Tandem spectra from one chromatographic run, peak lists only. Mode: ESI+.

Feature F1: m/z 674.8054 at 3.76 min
mz,intensity
215.1344,100
201.1182,68
136.0729,40
173.1235,36
635.3154,35
120.0759,32
217.1305,28
300.1841,27
634.3127,26
110.0673,24

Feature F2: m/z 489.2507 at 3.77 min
mz,intensity
136.0721,100
120.0770,47
110.0691,25
129.0986,21
137.0751,17
231.1160,14
166.0809,14
183.1440,14
207.1069,12
86.0935,12

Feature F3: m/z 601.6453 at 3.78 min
mz,intensity
217.1271,100
227.0964,90
199.1017,51
129.0982,50
120.0768,47
326.1626,39
143.1136,38
245.1213,34
171.1076,24
70.0633,20

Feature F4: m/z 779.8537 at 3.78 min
mz,intensity
350.1613,100
235.1372,29
185.0870,28
136.0712,27
253.1106,22
351.1649,22
497.2588,14
263.1311,14
157.0923,14
183.1436,12

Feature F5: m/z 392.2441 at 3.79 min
mz,intensity
120.0767,100
233.1582,39
86.0937,29
199.1751,13
121.0799,11
245.1793,9
234.1606,7
261.1515,5

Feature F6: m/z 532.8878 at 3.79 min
mz,intensity
136.0713,100
120.0761,26
129.0984,23
110.0677,23
350.2088,19
235.1363,16
70.0645,16
252.1026,13
86.0924,12
183.1431,11

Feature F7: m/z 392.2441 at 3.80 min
mz,intensity
120.0768,100
233.1583,19
86.0937,15
121.0799,9
245.1791,5

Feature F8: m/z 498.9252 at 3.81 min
mz,intensity
120.0768,100
129.0976,33
219.1431,33
227.0957,31
217.1267,26
141.0981,18
169.0919,15
186.1181,15
247.1380,14
199.1018,14

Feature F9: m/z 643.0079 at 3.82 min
mz,intensity
136.0713,100
249.1533,60
155.0754,41
183.1425,31
351.1933,30
530.3257,30
268.1576,27
86.0931,24
120.0764,23
211.1400,22

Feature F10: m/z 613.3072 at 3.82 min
mz,intensity
120.0766,100
219.1433,66
217.1264,40
247.1378,29
201.1181,24
227.0959,24
173.1231,21
129.0978,17
245.1219,16
520.2710,16

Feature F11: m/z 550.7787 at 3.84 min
mz,intensity
230.1075,100
136.0715,46
337.2152,42
217.1279,31
155.0765,30
183.1438,29
365.2083,29
235.1371,22
245.1223,20
213.0813,19

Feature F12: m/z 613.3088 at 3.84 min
mz,intensity
201.1173,100
520.2752,89
173.1232,73
337.2139,41
300.1847,36
217.1268,34
156.0735,33
136.0716,30
120.0768,28
365.2118,24

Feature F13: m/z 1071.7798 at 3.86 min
mz,intensity
233.1440,100
860.4362,71
860.1036,51
798.4182,51
860.7716,48
203.0789,46
304.1805,36
173.0875,33
797.9174,33
861.1030,33

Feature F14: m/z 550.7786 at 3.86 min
mz,intensity
230.1080,100
136.0712,54
183.1438,48
155.0761,44
337.2132,32
217.1283,30
235.1373,24
245.1229,24
213.0801,23
129.0978,22

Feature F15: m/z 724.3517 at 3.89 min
mz,intensity
233.1440,100
326.1635,69
169.1289,53
197.1235,47
86.0941,27
215.1334,25
475.2065,24
542.7395,22
132.0982,21
187.1389,21

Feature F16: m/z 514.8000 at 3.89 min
mz,intensity
129.0988,100
86.0940,82
242.1083,58
457.2663,52
231.1651,46
132.0973,40
297.1483,40
295.2042,34
414.2242,33
486.2263,32

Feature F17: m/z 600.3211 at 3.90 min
mz,intensity
199.1762,100
86.0937,65
227.1694,62
300.1465,59
413.2299,51
284.1901,37
326.1277,31
212.0865,30
343.1524,28
166.0831,26

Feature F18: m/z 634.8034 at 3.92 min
mz,intensity
279.1271,100
280.1297,20
357.1434,12
233.1226,12
243.1035,10
617.2880,10
470.2245,9
228.1290,8
136.0718,8
359.1953,7

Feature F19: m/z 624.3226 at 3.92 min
mz,intensity
622.0133,100
539.9919,10
217.0756,5
477.9760,4
201.1178,4

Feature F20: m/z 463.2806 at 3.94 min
mz,intensity
120.0771,100
191.1128,78
219.1069,31
86.0939,21
245.1799,18
192.1162,11
121.0803,9
233.1591,9

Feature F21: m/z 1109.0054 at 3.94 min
mz,intensity
1109.0059,100
415.2242,97
950.9366,49
951.4377,44
212.0975,38
951.9382,25
211.1386,24
416.2273,22
183.1445,15
422.2298,13

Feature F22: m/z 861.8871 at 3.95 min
mz,intensity
350.1625,100
327.1258,49
299.1320,39
185.0872,23
136.0714,19
351.1662,19
253.1121,17
426.1917,15
157.0924,12
328.1288,11

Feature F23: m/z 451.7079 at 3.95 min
mz,intensity
136.0712,100
207.1076,71
120.0767,67
235.1017,44
227.0953,15
283.1365,15
86.0938,15
137.0737,13
199.1018,12
132.0972,12

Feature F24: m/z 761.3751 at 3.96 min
mz,intensity
392.1833,100
323.1634,54
682.3333,54
485.2282,47
410.1944,45
640.3524,43
380.1619,41
269.0999,41
397.1553,40
747.8533,36

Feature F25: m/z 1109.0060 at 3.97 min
mz,intensity
415.2236,100
1109.0057,58
212.0974,46
462.2562,41
950.9347,37
951.4382,34
211.1386,30
480.2660,28
416.2267,21
183.1445,19

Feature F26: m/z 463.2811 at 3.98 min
mz,intensity
120.0769,100
191.1121,46
219.1075,20
251.1427,20
245.1788,20
110.0684,18
86.0942,15
337.2446,14
161.1282,13
233.1588,13

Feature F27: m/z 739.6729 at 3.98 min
mz,intensity
188.0663,100
212.0969,57
205.0930,49
183.1447,30
415.2256,29
263.1338,25
211.1398,24
159.0883,22
86.0929,21
203.0579,16

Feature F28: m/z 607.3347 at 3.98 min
mz,intensity
120.0770,100
233.1585,94
261.1530,53
183.1441,40
136.0716,32
182.0764,31
165.0491,28
86.0937,22
567.3289,20
234.1635,17

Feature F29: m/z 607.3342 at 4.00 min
mz,intensity
120.0771,100
233.1587,92
261.1531,54
183.1444,43
136.0713,36
182.0763,26
165.0497,21
86.0939,19
567.3298,18
234.1622,16

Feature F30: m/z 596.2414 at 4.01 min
mz,intensity
462.2565,100
337.2436,49
554.2324,40
463.2596,33
319.2352,21
338.2473,17
227.1367,13
126.0178,13
555.2338,11
208.0579,11

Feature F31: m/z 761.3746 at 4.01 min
mz,intensity
244.1229,100
392.1833,77
323.1633,40
485.2282,40
682.3333,38
295.1323,37
640.3497,36
120.0772,35
673.3203,35
747.8480,34

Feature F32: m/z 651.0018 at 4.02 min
mz,intensity
120.0770,100
219.1431,84
247.1376,41
227.0963,40
217.1279,33
169.0925,21
326.1624,19
199.1019,16
245.1219,15
141.0980,15

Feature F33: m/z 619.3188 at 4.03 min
mz,intensity
219.1432,100
120.0771,79
247.1372,61
227.0965,42
217.1275,37
326.1626,31
351.1938,25
245.1216,22
460.7359,17
539.9911,17

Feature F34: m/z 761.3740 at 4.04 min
mz,intensity
392.1836,100
640.3479,60
682.3325,54
673.3213,52
323.1622,52
295.1314,51
380.1619,51
747.8499,47
269.0993,47
485.2273,47

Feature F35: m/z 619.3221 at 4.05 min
mz,intensity
219.1449,100
120.0776,97
247.1387,54
227.0977,46
217.1286,35
326.1641,34
539.9949,27
351.1970,26
245.1240,19
204.1302,18

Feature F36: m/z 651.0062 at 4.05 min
mz,intensity
120.0779,100
219.1446,96
247.1391,54
217.1283,37
227.0980,33
169.0929,20
245.1230,19
220.1479,18
326.1657,17
141.0991,14

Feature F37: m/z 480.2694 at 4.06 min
mz,intensity
126.0184,100
120.0774,52
337.2470,44
227.0965,23
319.2364,23
355.2572,23
161.1300,22
462.2600,22
147.1132,21
217.1307,21

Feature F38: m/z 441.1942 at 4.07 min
mz,intensity
177.0508,100
145.0257,28
178.0529,12
265.1516,10
146.0261,6
235.1360,5
136.0721,5
229.1478,5
149.0553,4
117.0297,4

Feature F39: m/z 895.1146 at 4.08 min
mz,intensity
640.3646,100
392.1917,71
323.1706,47
410.2030,44
641.3682,32
491.2607,30
601.3334,30
526.2687,26
395.2268,22
685.8240,21

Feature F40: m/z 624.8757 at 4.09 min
mz,intensity
622.0267,100
623.0295,16
540.0034,11
477.9865,5

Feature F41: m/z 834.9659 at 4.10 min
mz,intensity
292.1309,100
136.0759,76
229.1563,67
421.1750,64
834.9643,58
181.0980,51
624.8824,28
169.1336,27
625.3827,24
197.1293,24

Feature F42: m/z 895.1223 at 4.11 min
mz,intensity
640.3702,100
392.1954,68
323.1730,50
410.2060,47
491.2650,36
641.3721,36
395.2299,27
526.2734,24
120.0813,21
159.1133,21

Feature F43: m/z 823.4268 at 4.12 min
mz,intensity
244.1304,100
392.1947,18
147.0770,18
245.1327,16
581.2961,13
482.2275,12
640.3708,12
323.1736,11
578.2822,9
413.2415,8

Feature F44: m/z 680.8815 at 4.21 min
mz,intensity
229.1560,100
217.0827,19
230.1594,14
110.0713,10
189.0879,7
70.0652,6
559.2397,6
251.1520,6
316.1520,5
607.3237,5

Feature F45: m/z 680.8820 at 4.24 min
mz,intensity
229.1557,100
217.0828,21
230.1591,16
189.0879,10
110.0713,9
70.0660,6
672.3245,6
251.1512,6
171.0774,6
183.1497,6

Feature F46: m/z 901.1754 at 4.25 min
mz,intensity
471.2598,100
226.1198,42
472.2627,27
581.3013,27
454.2321,24
482.2281,23
340.1632,20
341.1514,16
413.2430,15
411.1893,14

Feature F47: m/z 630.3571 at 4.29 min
mz,intensity
229.1566,100
187.1088,30
110.0716,15
230.1575,14
70.0648,12
458.1909,12
215.1062,7
494.2407,6
571.2775,6
183.1492,6

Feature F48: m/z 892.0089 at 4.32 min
mz,intensity
292.1313,100
892.0080,78
421.1749,67
136.0758,64
181.0979,40
342.2410,40
681.4235,29
681.9239,23
169.1342,22
197.1293,21

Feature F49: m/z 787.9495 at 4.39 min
mz,intensity
229.1561,100
187.1449,68
215.1404,23
230.1594,10
431.2147,8
110.0712,6
787.9449,6
188.1476,6
316.1884,5
251.1514,5

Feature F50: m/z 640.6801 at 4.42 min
mz,intensity
136.0754,100
181.0993,28
292.1305,19
137.0795,10
169.1340,9
275.1044,8
147.0457,8
197.1277,6
554.2510,6
119.0502,5

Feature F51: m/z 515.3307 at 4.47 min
mz,intensity
365.1953,100
478.2815,42
110.0700,27
183.1515,24
366.2007,23
211.1435,23
251.1539,19
347.1832,19
200.1434,14
223.1571,13

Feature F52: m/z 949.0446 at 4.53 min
mz,intensity
307.1308,100
949.0439,83
279.1356,82
436.1740,61
730.9569,39
441.3097,38
231.1706,30
197.1289,29
745.3811,27
169.1343,26

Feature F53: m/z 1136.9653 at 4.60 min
mz,intensity
601.3376,100
602.3427,32
455.2692,14
342.1844,10
260.1616,10
147.0758,10
1032.6125,9
603.3449,7
700.4053,7
638.3552,7

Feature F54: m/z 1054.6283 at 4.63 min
mz,intensity
1054.6288,100
647.3446,61
292.1310,35
421.1750,31
227.1766,30
441.3099,27
518.3013,22
136.0758,19
648.3489,18
199.1813,18

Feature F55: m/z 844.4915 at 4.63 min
mz,intensity
342.2413,100
187.1448,87
215.1403,43
211.1450,37
183.1499,35
343.2443,19
844.4902,18
431.2182,16
245.1873,12
316.1902,9

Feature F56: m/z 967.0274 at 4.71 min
mz,intensity
583.3272,100
475.2245,91
227.1039,79
326.1725,47
455.2678,43
638.3541,38
584.3298,36
296.1982,36
235.1452,34
263.1399,31

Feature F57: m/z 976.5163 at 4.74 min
mz,intensity
235.1445,100
136.0753,87
217.1338,82
263.1404,62
340.1627,58
245.1286,53
710.0400,37
709.7026,35
700.3651,33
475.2260,32

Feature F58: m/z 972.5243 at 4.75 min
mz,intensity
235.1453,100
217.1343,80
263.1408,67
136.0759,65
245.1301,58
340.1622,55
475.2233,48
710.0400,41
227.1052,35
700.3687,33

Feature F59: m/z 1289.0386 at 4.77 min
mz,intensity
475.2246,100
583.3270,59
227.1046,50
326.1740,42
1057.5427,30
476.2279,22
584.3274,21
455.2672,17
1058.5476,14
638.3582,13

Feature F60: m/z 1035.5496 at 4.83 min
mz,intensity
640.3705,100
392.1960,57
323.1732,44
410.2070,34
641.3729,33
491.2657,26
395.2311,22
120.0803,19
526.2723,17
226.1200,15

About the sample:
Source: Mus musculus
Mass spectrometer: impact
Study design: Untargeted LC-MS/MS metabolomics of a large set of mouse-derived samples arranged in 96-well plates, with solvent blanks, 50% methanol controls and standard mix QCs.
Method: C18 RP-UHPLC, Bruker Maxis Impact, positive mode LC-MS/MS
